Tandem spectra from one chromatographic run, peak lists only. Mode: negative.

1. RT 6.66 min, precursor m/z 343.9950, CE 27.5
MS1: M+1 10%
strong (>30%): 91.9725 91.9784 256.0162 300.0065 343.9957
medium (5-30%): 58.9691 103.9214 227.9839

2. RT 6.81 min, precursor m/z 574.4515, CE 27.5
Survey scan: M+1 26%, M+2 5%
strong (>30%): 574.4510
medium (5-30%): 91.9736 91.9787 237.1613
weak (<5%): 168.0768

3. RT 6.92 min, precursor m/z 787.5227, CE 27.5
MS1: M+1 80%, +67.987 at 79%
strong (>30%): 112.9871
medium (5-30%): 91.9772 102.1001 517.3629 565.0060 575.4561 577.3818 659.5041 679.3814 729.2444

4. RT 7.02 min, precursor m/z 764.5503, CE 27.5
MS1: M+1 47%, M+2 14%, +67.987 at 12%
strong (>30%): 764.5515
medium (5-30%): 84.9544 91.9765
weak (<5%): 61.0390 189.2133 279.2330 303.2320 314.6590

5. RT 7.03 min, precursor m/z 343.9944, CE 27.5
strong (>30%): 91.9737 256.0167 300.0050 343.9946
medium (5-30%): 98.8857 128.1014 206.2059

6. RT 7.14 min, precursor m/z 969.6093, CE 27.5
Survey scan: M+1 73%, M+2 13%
strong (>30%): 91.9756 205.1616 229.9844 235.1831 363.1761 533.2706 648.0219 731.7865 751.4406 793.9723

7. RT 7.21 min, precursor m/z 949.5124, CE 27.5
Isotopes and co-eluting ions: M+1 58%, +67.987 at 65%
strong (>30%): 112.9870
medium (5-30%): 91.9771 174.9834 180.9743 389.2562 438.9540
weak (<5%): 67.9448

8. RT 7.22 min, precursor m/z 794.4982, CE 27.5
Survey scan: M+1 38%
strong (>30%): 91.9778 253.2179 303.2335
medium (5-30%): 91.9716 102.8924 108.8789 165.8850 304.0579 568.2408

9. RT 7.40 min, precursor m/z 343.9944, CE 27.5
strong (>30%): 91.9730 91.9779 300.0045 343.9986
medium (5-30%): 58.0199 96.9936 232.2788

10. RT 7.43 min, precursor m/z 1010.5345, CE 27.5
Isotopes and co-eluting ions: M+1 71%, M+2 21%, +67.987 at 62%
strong (>30%): 112.9871
medium (5-30%): 91.9756
weak (<5%): 135.0714 150.1920 276.8110 351.9005 479.1364 654.6751 812.2371 866.0319

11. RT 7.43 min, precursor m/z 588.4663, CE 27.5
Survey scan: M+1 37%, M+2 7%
strong (>30%): 588.4673
medium (5-30%): 91.9755
weak (<5%): 65.0755 91.9705 140.1695 262.9029 387.0144 456.6525 456.7166 469.3803

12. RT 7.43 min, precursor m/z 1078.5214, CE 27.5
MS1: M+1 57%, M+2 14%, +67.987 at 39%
strong (>30%): 112.9871
medium (5-30%): 91.9765 180.9740 736.0781 909.0272
weak (<5%): 221.1109 408.3057

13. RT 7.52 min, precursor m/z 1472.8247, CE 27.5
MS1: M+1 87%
strong (>30%): 306.0826 1472.8240
medium (5-30%): 113.0261 116.0370 154.0525 158.0466 353.2679 493.8348 691.9731 962.6555

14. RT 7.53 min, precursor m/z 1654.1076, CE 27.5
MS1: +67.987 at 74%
strong (>30%): 303.2333 668.0148 761.1472 1646.6953
medium (5-30%): 114.4722 126.2383 157.0996 179.2601 189.4588

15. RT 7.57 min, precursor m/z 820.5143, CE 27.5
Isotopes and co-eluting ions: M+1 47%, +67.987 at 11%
strong (>30%): 91.9740 279.2337 303.2321
medium (5-30%): 85.9345 116.1228 709.6234

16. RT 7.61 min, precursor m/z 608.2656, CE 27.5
strong (>30%): 91.9768
medium (5-30%): 63.9520 161.8936 219.2111 238.0699 306.2516 326.9391 430.3431

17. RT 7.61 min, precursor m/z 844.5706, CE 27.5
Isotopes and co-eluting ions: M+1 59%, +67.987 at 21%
strong (>30%): 89.0251 91.9777
medium (5-30%): 70.0889 91.9716 151.1944 162.0810 369.3600

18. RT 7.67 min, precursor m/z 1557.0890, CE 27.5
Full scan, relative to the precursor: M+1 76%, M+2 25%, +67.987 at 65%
strong (>30%): 253.2185 279.2331 280.2368
medium (5-30%): 546.4735 584.4113 589.0391 613.5042 740.5225 741.5305 905.2791

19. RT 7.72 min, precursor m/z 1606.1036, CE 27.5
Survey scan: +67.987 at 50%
strong (>30%): 279.2332 303.2330
medium (5-30%): 253.2182 280.2361 304.2357 478.2971 740.5228 741.5206 790.5432 791.5410

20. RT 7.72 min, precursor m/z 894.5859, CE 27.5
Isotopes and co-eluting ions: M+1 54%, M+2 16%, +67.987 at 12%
strong (>30%): 89.0251 91.9764
medium (5-30%): 279.2333 303.2341 343.4105 531.9965 549.5167 609.3450

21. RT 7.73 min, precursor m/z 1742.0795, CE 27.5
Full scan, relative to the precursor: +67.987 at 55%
strong (>30%): 162.5612 314.4855 652.1152 803.7195 1319.5160 1413.7863

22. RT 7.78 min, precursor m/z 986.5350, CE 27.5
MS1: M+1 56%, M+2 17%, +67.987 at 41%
strong (>30%): 112.9871
medium (5-30%): 91.9765
weak (<5%): 203.1826 235.1620 403.3123 430.8162 565.2692

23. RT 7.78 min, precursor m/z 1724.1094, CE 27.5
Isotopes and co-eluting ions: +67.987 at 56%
strong (>30%): 143.0968 185.6303 303.2330 322.9645 397.6122 430.9675 822.5773
medium (5-30%): 123.3290 131.9897 135.4832

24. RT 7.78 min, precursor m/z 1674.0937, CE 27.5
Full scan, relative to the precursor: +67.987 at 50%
strong (>30%): 159.8563 171.7067 174.0862 227.9578 279.2330 381.5942 396.6886 512.5928 1497.6146 1653.5558

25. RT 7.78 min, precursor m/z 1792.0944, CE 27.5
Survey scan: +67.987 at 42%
strong (>30%): 151.0180 159.9463 178.9986 183.1967 205.2956 279.2367 777.9555 1255.4690

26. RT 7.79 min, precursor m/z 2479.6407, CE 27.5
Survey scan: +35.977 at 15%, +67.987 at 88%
strong (>30%): 234.9928 239.2801 288.7805 380.1820 475.5749 579.7489 1007.8104 1324.4305 1496.5223 1757.6245

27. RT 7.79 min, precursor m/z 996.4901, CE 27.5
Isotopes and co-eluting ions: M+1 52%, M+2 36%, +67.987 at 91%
strong (>30%): 91.9760
medium (5-30%): 70.0078 71.0875 176.1055 254.9682 255.1161 336.9090 404.6922

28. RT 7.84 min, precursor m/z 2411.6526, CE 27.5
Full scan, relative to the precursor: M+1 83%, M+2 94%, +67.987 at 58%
strong (>30%): 279.2335 285.1340 301.7776 410.1607 417.2287 430.3697 459.0036 779.0900 814.2158 2396.4387

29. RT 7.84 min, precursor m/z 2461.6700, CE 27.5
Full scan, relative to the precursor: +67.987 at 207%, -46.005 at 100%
strong (>30%): 172.6268 211.9280 219.6877 269.2371 297.4653 360.8399 587.4233 1107.0404 2229.3782

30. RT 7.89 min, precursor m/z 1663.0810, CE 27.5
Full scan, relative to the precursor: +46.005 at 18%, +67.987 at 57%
strong (>30%): 255.2341 303.2334 857.5162 858.5215
medium (5-30%): 135.8255 152.9966 210.5235 241.0115 746.7308 1097.4039

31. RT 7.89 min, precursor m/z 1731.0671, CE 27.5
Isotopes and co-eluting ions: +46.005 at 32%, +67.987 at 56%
strong (>30%): 303.2336 857.5268 858.5182
medium (5-30%): 241.0131 255.2344 559.1014 604.8585 668.0349 1105.8699 1400.8251

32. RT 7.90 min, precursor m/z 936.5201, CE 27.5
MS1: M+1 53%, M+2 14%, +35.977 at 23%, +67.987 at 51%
strong (>30%): 91.9718 91.9783 112.9872
medium (5-30%): 117.8540 329.6862 582.2589 585.1174 854.1044

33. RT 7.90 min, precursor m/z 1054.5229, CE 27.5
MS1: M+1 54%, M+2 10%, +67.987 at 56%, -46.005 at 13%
strong (>30%): 91.9769 112.9869
medium (5-30%): 91.9707 93.1114 139.8677 313.0413 343.6751 368.6957 471.6864 511.2015

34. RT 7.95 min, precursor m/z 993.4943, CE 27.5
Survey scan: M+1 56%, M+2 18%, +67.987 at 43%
strong (>30%): 91.9717 91.9780 241.0118 255.2339 303.2350 857.5242
medium (5-30%): 311.2631 391.2251 925.4482 961.6506

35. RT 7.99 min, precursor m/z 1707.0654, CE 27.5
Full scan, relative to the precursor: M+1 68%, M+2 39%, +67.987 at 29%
strong (>30%): 241.0120 303.2350 459.8528 553.2802 608.4122 824.6302 857.5261 858.5306 958.8511 1292.2990

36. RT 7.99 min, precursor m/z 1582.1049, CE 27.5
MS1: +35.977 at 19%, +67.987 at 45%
strong (>30%): 279.2338
medium (5-30%): 197.5746 253.2191 262.7969 318.8503 364.5695 468.6019 524.8297 1102.8354 1180.9850

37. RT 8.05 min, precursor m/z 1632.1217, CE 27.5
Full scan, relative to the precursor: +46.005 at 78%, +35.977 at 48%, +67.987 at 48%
strong (>30%): 279.2328
medium (5-30%): 280.2400 303.2342 368.0992 374.9030 674.3510 703.8510 829.9500 858.4465 895.2175

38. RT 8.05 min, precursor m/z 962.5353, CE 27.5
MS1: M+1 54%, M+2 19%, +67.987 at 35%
strong (>30%): 112.9872
medium (5-30%): 91.9722 91.9781 912.9568
weak (<5%): 163.1271 190.9248 352.0497 569.4006

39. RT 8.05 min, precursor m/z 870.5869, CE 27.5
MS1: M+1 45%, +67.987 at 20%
strong (>30%): 89.0252 91.9734
medium (5-30%): 91.9796 140.9988 270.0634 279.2335 452.2429 471.6584 535.0026 707.0129

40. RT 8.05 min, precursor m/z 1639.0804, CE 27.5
strong (>30%): 284.9447 306.8099 344.3260 503.7421 559.3078 857.5186 883.5450
medium (5-30%): 134.4118 192.8750 227.3299

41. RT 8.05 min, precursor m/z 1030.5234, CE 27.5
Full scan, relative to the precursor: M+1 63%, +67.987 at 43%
strong (>30%): 91.9753 112.9872
medium (5-30%): 180.9739 264.7290 366.1536 395.1007 486.8153

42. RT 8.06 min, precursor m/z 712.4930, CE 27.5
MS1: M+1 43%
strong (>30%): 279.2339
medium (5-30%): 53.0189 83.0874 91.9723 91.9783 253.2186 298.8546 410.4273 466.7685 552.0875

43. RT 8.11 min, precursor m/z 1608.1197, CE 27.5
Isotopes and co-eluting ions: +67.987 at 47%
strong (>30%): 279.2331
medium (5-30%): 146.4343 179.7141 290.4409 366.9816 515.4715 571.7657 766.5380 1319.0498 1447.3562

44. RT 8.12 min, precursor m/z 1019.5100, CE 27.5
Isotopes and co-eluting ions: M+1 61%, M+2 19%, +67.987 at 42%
strong (>30%): 91.9733 303.2328 883.5345
medium (5-30%): 241.0129 281.2490 461.2933 500.5622 579.2928 717.8889 789.2900

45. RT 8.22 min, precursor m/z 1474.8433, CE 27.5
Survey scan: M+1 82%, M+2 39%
strong (>30%): 306.0836 1474.8418
medium (5-30%): 113.0260 116.0367 154.0523 158.0469 262.0932 640.5673 964.6711 1167.7499

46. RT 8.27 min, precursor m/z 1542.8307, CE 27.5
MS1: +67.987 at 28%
strong (>30%): 136.0141 306.0827 410.8520 776.3491 837.3035 1306.0789 1474.8329

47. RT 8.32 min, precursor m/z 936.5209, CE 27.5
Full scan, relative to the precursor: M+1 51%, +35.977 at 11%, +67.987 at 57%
strong (>30%): 112.9871
medium (5-30%): 91.9743 109.9506 270.9639 306.6978 474.3169 649.1854

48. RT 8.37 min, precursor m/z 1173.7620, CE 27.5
strong (>30%): 1173.7634
medium (5-30%): 91.9722 91.9781 257.1546 277.1809 284.2995 394.3920 745.0687 781.1905 834.9048

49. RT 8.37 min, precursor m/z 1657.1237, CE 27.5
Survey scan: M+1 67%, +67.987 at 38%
strong (>30%): 255.2333 283.2437 327.2335 328.2360 790.5361
medium (5-30%): 168.0452 256.2381 284.2460 480.3129 791.5562

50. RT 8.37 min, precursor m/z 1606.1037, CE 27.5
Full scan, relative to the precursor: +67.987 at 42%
strong (>30%): 255.2337 277.2173 327.2321
medium (5-30%): 240.5893 283.2427 427.3635 632.4163 740.5228 790.5421 1321.3866

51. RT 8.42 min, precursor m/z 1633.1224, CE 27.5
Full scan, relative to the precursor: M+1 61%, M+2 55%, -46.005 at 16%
strong (>30%): 146.6020 149.2360 168.4885 255.2340 277.2178 279.2333 280.2386 327.2334
medium (5-30%): 114.8892 141.5730

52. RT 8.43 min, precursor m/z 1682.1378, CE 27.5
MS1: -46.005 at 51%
strong (>30%): 255.2327 279.2344 283.2429 327.2312 416.8232 568.4114 758.5501 926.8330 952.9935 1652.3972

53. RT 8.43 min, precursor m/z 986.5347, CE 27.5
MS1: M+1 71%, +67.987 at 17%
strong (>30%): 91.9723 91.9789 112.9872
medium (5-30%): 151.0847 195.8275 203.2533 316.2214 316.2753 426.7413 950.1921

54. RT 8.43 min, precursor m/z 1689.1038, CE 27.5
strong (>30%): 116.4209 120.1146 202.9434 225.0609 268.0923 687.5471 735.4864 1096.8214 1372.4700

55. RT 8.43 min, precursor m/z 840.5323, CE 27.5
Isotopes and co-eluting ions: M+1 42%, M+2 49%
strong (>30%): 91.9769 255.2331 283.2436 327.2348
medium (5-30%): 62.9293 296.2621 383.1395

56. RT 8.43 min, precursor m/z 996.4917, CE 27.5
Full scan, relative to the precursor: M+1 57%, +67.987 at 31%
strong (>30%): 91.9721 91.9783 133.9502 146.9401 228.9245 235.0221 264.9352 380.9054 583.8732 757.0223

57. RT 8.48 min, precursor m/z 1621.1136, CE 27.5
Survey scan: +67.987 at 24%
strong (>30%): 112.9872 687.5466
medium (5-30%): 168.0439 215.4287 314.2470 327.2325 375.6644 528.1292 637.0267 1358.6906

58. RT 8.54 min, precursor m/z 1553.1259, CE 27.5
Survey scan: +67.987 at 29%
strong (>30%): 687.5456
medium (5-30%): 168.0440
weak (<5%): 255.2330 283.2429 327.2320 670.2936 790.5431

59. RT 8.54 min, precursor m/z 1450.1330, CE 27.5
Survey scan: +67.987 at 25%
strong (>30%): 687.5459
medium (5-30%): 168.0440
weak (<5%): 125.1619 415.0763 575.9410 604.1923 896.8773

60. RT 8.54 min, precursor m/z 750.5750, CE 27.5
strong (>30%): 227.2024 255.2334 690.5568
medium (5-30%): 78.9593 91.9721 91.9785 168.0444 452.2785 688.5494 689.5500

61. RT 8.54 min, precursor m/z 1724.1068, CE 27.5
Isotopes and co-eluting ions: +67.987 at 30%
strong (>30%): 134.6178 200.1692 209.3047 1019.9084 1360.6516 1645.1764

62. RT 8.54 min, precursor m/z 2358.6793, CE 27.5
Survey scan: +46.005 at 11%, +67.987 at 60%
strong (>30%): 687.5462
medium (5-30%): 168.0436 255.2326 327.2331 542.2794 688.5441 782.6006 790.5391 799.1885
weak (<5%): 403.3812

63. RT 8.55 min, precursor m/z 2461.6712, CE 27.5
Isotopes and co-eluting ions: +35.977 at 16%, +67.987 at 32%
strong (>30%): 255.2334 327.2333 790.5417 951.1269 1064.3466
medium (5-30%): 191.9815 197.5055 223.0074 283.2426 302.2990

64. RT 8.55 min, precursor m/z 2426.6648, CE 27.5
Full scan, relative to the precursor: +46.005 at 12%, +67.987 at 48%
strong (>30%): 687.5426 1176.4989 1243.6611 2345.7373
medium (5-30%): 176.3215 203.4843 226.1951 312.5572 599.9482

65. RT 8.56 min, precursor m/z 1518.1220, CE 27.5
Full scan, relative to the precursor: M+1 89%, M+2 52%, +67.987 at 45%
strong (>30%): 112.9871 313.0832 340.5263 573.6017 687.5445 1176.2661 1416.5754
medium (5-30%): 128.5209 136.4594 195.0551

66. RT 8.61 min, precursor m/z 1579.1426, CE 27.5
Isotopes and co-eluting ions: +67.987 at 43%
strong (>30%): 687.5460
medium (5-30%): 168.0440 762.4501 776.4722
weak (<5%): 134.8769 196.4349 201.2395 208.9877 327.2322 855.0544

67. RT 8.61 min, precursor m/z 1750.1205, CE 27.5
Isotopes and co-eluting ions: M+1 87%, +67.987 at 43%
strong (>30%): 159.6458 206.4510 252.7085 278.6390 399.7091 434.0914 498.4002 788.7832 1368.4679

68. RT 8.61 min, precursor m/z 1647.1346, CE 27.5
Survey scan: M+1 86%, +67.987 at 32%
strong (>30%): 129.8752 218.1138 255.4908 405.2311 546.7728 550.9965 603.0980 656.1967 687.5501 880.2356

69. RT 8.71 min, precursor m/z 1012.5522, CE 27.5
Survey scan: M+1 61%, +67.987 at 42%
strong (>30%): 112.9870
medium (5-30%): 91.9722 91.9781 429.4940 771.4016

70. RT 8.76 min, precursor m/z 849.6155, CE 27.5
strong (>30%): 91.9773 168.0443 643.8832 789.5936
medium (5-30%): 460.1743 547.2006

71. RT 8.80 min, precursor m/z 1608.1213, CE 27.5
strong (>30%): 255.2334 303.2332
medium (5-30%): 256.2372 259.2432 304.2365 480.3096 766.5405 767.5439
weak (<5%): 168.0440 481.3119

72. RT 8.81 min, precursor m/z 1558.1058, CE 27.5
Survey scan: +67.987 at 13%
strong (>30%): 253.2176 255.2327 303.2328
medium (5-30%): 254.2219 256.2376 304.2371 716.5209 717.5281 766.5439 767.5400

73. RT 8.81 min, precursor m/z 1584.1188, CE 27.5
strong (>30%): 253.2181 255.2334 281.2489 303.2332 742.5377 766.5381
medium (5-30%): 279.2325 480.3099 601.8447 1502.7275

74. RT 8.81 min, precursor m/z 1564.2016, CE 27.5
strong (>30%): 722.6167 723.6236
medium (5-30%): 168.0437 168.0674 275.7784 292.6392 303.2333 316.8146 362.0102 439.4136

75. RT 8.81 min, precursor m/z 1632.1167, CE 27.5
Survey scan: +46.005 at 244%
strong (>30%): 255.2338 256.4355 303.2333 327.2337 583.1932 1013.7180 1085.8395 1316.8652
medium (5-30%): 202.7682 382.0383

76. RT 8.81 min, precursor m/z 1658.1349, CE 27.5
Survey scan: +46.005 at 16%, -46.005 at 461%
strong (>30%): 197.2879 255.2326 303.2335 327.2323 377.1848 499.6801 557.1912 559.6348 1067.6855 1461.9653

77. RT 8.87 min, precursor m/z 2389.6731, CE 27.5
strong (>30%): 255.2334 303.2333 766.5405
medium (5-30%): 259.2428 304.2371 480.3114 767.5438
weak (<5%): 168.0437 256.2366 462.2991

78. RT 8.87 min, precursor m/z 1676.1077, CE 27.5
strong (>30%): 255.2332 303.2330
medium (5-30%): 138.5312 305.4430 305.4784 453.5132 475.8795 541.6913 766.5458

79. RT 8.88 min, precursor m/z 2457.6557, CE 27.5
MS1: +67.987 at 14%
strong (>30%): 255.2326 303.2324 766.5408 1143.3861 1722.4146 2181.6851
medium (5-30%): 344.0324 377.8655 760.1447 1066.2855

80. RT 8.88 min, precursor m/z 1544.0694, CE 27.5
strong (>30%): 255.2330 256.2357 283.2428 327.2331
medium (5-30%): 107.0020 328.2362 404.0367 452.2818 590.4707 679.5340

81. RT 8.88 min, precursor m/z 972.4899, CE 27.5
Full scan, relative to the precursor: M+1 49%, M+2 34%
strong (>30%): 91.9740
medium (5-30%): 74.9049 102.9499 146.9400 271.8796 287.0949 367.3723 625.1010 939.9761

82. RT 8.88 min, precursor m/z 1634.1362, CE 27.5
strong (>30%): 303.2333
medium (5-30%): 255.2335 259.2434 281.2488 304.2366 766.5393 767.5439 792.5548 793.5576
weak (<5%): 480.3125

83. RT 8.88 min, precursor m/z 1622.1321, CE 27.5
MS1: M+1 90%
strong (>30%): 255.2333 303.2327 766.5475
medium (5-30%): 120.8239 126.0959 181.3762 205.9643 313.4866 339.6865 1303.2521

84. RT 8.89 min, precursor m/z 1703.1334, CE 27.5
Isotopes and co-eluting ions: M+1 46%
strong (>30%): 239.0745 291.6429 303.2315 311.4122 332.9638 430.8115 907.2956 924.4318 1374.9838 1440.9423

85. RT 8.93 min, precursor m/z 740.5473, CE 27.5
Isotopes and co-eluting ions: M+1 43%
strong (>30%): 241.2179 288.2927
medium (5-30%): 152.9971 740.5469
weak (<5%): 91.9736 171.0078 287.2859 377.2101 451.2474 469.2565

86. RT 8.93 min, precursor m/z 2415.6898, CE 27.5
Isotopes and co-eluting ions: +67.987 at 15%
strong (>30%): 303.2331 766.5412
medium (5-30%): 255.2331 281.2485 304.2365 480.3120 767.5430 792.5537
weak (<5%): 259.2436 506.3255

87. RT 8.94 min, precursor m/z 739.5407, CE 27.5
strong (>30%): 241.2177 287.2865
medium (5-30%): 91.9745 152.9973 739.5416
weak (<5%): 287.3193 377.2102 451.2480 469.2617 688.6556

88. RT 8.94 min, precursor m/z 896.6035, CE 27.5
strong (>30%): 89.0253 112.9871
medium (5-30%): 74.9496 79.9701 91.9742 301.8263 303.2340 495.0932 504.5779 626.0284

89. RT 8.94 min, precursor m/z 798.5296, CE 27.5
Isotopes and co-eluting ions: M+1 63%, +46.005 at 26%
strong (>30%): 91.9768 279.2332 281.2491
weak (<5%): 121.0922 233.8587 328.9333 397.0435 489.8288

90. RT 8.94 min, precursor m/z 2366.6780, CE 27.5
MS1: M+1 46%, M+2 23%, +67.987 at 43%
strong (>30%): 253.2170 281.2496 303.2347 303.7501 348.3504 519.6706 589.5971 766.5453 783.1603 1944.1265

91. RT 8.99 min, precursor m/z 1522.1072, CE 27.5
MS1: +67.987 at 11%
strong (>30%): 241.2176 288.2928 740.5479
medium (5-30%): 109.1542 132.9909 215.3022 215.6537 471.3754 580.8337 1153.0082

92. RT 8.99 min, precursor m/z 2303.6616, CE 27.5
strong (>30%): 288.2921 379.4955 486.9374 557.4197 643.4858 740.5432 816.9615 830.6160 880.2324 1790.5912

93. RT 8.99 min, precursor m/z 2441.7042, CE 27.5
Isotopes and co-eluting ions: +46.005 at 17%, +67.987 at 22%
strong (>30%): 281.2487 303.2332 792.5529
medium (5-30%): 255.2336 259.2432 506.3263 766.5381 793.5635 1330.6453 1546.7074

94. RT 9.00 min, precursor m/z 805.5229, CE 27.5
strong (>30%): 256.2372 279.2331 280.2366 281.2399
medium (5-30%): 91.9735 255.2334 257.2397 282.2433 328.2373 745.5471

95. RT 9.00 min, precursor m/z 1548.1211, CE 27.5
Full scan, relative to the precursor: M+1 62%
strong (>30%): 241.2177 288.2926 740.5480
medium (5-30%): 120.4680 139.5422 258.8621

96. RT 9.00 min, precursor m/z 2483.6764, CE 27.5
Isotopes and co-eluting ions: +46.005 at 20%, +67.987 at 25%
strong (>30%): 200.1201 230.9036 231.3224 424.6430 490.4174 577.1603 652.8441 686.1660 753.2264 796.5784

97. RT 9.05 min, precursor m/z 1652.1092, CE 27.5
strong (>30%): 120.4919 121.2576 127.1743 294.8233 345.2592 379.6346 829.2715 1394.9193 1494.9292

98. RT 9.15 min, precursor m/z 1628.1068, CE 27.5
strong (>30%): 112.9872 279.2338
medium (5-30%): 255.2339 333.2694 352.1210 380.2933 419.8052 742.5430 1153.1215 1195.8989

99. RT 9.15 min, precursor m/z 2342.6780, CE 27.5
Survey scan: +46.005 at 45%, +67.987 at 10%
strong (>30%): 255.2337 279.2332 303.2322 742.5396
medium (5-30%): 244.0959 275.8820 282.6946 430.7539 766.5408 1852.5338

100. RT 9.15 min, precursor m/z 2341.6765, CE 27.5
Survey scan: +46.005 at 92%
strong (>30%): 255.2327 279.2333 303.2339 563.0022 742.5430 834.7216 898.0535 1776.0905
medium (5-30%): 436.3121 463.8932

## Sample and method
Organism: Mus musculus
Instrument: Thermo Q Exactive Orbitrap
Medium: high-fat diet
Material: blood plasma
Treatment: dimethyl fumarate
Run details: diet: HFD; sample source: Plasma; chromatography: Reversed phase; Thermo Acclaim C30 (150 x 2.1mm,3um)
Data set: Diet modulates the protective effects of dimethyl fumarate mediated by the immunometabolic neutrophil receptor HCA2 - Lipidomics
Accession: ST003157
